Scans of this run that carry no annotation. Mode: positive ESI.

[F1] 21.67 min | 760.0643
++++, >50%: 184.0735 | +++, 20-50%: 603.5332 | ++, 5-20%: 115.0867,220.1707,304.2271,339.2899,744.5878

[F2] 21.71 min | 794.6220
++++, >50%: 235.0965 | +++, 20-50%: 197.0807 | ++, 5-20%: 195.0029,794.6187 | +, <5%: 95.0852,109.1012

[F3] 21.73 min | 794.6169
++++, >50%: 235.0965 | +++, 20-50%: 197.0807 | ++, 5-20%: 195.0030,794.6171 | +, <5%: 81.0697,95.0854,184.0733

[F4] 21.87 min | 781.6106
++++, >50%: 184.0733 | ++, 5-20%: 115.0867,763.5984 | +, <5%: 86.0959,124.9995

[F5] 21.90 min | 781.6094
++++, >50%: 184.0732 | ++, 5-20%: 115.0864,763.6002 | +, <5%: 86.0959

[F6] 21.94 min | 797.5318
++++, >50%: 184.0737,195.0031,235.0968 | +++, 20-50%: 197.0812,797.5270 | ++, 5-20%: 795.6214 | +, <5%: 109.1011

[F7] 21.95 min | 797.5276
++++, >50%: 184.0733,195.0031,235.0969 | +++, 20-50%: 197.0812,797.5300 | ++, 5-20%: 795.6252 | +, <5%: 95.0857,109.1011

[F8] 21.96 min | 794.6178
++++, >50%: 235.0964 | +++, 20-50%: 197.0805 | ++, 5-20%: 603.5323,794.6190 | +, <5%: 95.0857,109.1015,121.1006

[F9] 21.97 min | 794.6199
++++, >50%: 235.0973 | ++, 5-20%: 184.0743,195.0037,197.0814,603.5338,794.6200 | +, <5%: 95.0856,109.1017

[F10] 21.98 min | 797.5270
++++, >50%: 184.0740,195.0034,235.0971 | +++, 20-50%: 797.5296 | ++, 5-20%: 95.0857,795.6257 | +, <5%: 109.1010,176.9925

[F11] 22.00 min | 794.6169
++++, >50%: 235.0970 | +++, 20-50%: 197.0808 | ++, 5-20%: 95.0859,195.0035,603.5346,794.6202 | +, <5%: 81.0698,109.1017

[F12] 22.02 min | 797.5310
++++, >50%: 184.0733,195.0029,235.0963 | +++, 20-50%: 197.0804,797.5278 | ++, 5-20%: 795.6248 | +, <5%: 81.0697,95.0857,109.1009,123.1165

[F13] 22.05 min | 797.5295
++++, >50%: 184.0733,195.0032,235.0968 | +++, 20-50%: 197.0810,797.5285 | ++, 5-20%: 95.0850,795.6234 | +, <5%: 81.0692,109.1010,121.1010

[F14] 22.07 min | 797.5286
++++, >50%: 184.0736,195.0033,235.0965 | +++, 20-50%: 197.0814,797.5289 | ++, 5-20%: 95.0853,795.6245 | +, <5%: 81.0700,115.0875,125.0000

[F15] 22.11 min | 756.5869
++++, >50%: 184.0735,724.5609,756.5872 | +, <5%: 115.0861

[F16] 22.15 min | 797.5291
++++, >50%: 184.0732,195.0028,235.0967 | +++, 20-50%: 797.5280 | ++, 5-20%: 795.6233 | +, <5%: 81.0699,95.0856,109.1006

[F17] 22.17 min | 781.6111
++++, >50%: 184.0736 | ++, 5-20%: 115.0869 | +, <5%: 86.0963,763.6020

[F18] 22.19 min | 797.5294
++++, >50%: 184.0744,195.0036 | +++, 20-50%: 235.0976,797.5315 | +, <5%: 81.0696,95.0855,109.1014,603.5334

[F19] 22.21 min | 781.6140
++++, >50%: 184.0738 | ++, 5-20%: 115.0871 | +, <5%: 86.0965,125.0001,763.6006

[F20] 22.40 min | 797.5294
++++, >50%: 184.0737,195.0034 | +++, 20-50%: 797.5278 | ++, 5-20%: 235.0970,603.5322 | +, <5%: 95.0860

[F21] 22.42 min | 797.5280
++++, >50%: 184.0737,195.0034 | +++, 20-50%: 797.5297 | ++, 5-20%: 235.0972 | +, <5%: 95.0854

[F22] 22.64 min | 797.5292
++++, >50%: 195.0028 | +++, 20-50%: 184.0732,797.5272 | +, <5%: 116.0706

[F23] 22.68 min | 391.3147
++++, >50%: 359.2691,391.3122 | +++, 20-50%: 115.0866 | ++, 5-20%: 70.0649 | +, <5%: 95.0850

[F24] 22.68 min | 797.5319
++++, >50%: 195.0027 | +++, 20-50%: 184.0737,797.5267 | +, <5%: 95.0854,116.0709,235.0966

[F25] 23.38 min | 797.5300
++++, >50%: 184.0735 | +++, 20-50%: 195.0031 | ++, 5-20%: 797.5288 | +, <5%: 86.0961

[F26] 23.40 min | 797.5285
++++, >50%: 184.0735 | +++, 20-50%: 195.0032 | +, <5%: 86.0958

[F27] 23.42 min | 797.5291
++++, >50%: 184.0739 | +++, 20-50%: 195.0035 | +, <5%: 86.0967

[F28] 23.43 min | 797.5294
++++, >50%: 184.0738 | +++, 20-50%: 195.0034 | +, <5%: 86.0966,125.0002

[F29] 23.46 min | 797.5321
++++, >50%: 184.0738 | +++, 20-50%: 195.0032 | ++, 5-20%: 797.5295 | +, <5%: 86.0971

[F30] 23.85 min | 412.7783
++++, >50%: 321.2100,339.2210 | +++, 20-50%: 86.0963,163.0156,357.2314 | ++, 5-20%: 125.0001,412.7772 | +, <5%: 71.0731,95.0852,184.0732

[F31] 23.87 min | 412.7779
++++, >50%: 321.2099,339.2206 | +++, 20-50%: 86.0962,357.2308 | ++, 5-20%: 124.9997,163.0160,184.0735,412.7773 | +, <5%: 95.0857

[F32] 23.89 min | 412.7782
++++, >50%: 321.2103,339.2208 | +++, 20-50%: 86.0963,163.0157,357.2320 | ++, 5-20%: 124.9996,184.0741,412.7766 | +, <5%: 71.0727,166.0621

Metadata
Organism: Thalassobius
Acquired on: impact II
Study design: Bacteria isolated from Scleractinia corals were cultured on agar or in broth and extracted, either wet or lyophilized. Extracts were tested for activity against pathogenic Vibrio, relevant to Stony Coral Tissue Loss Disease. Media, solvent and LC-MS blanks are included.
Preparation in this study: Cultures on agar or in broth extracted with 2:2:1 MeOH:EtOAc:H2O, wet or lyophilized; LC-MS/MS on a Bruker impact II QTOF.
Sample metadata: strain: Cn-5-15; extract: Lyophilized; medium: agar
Title: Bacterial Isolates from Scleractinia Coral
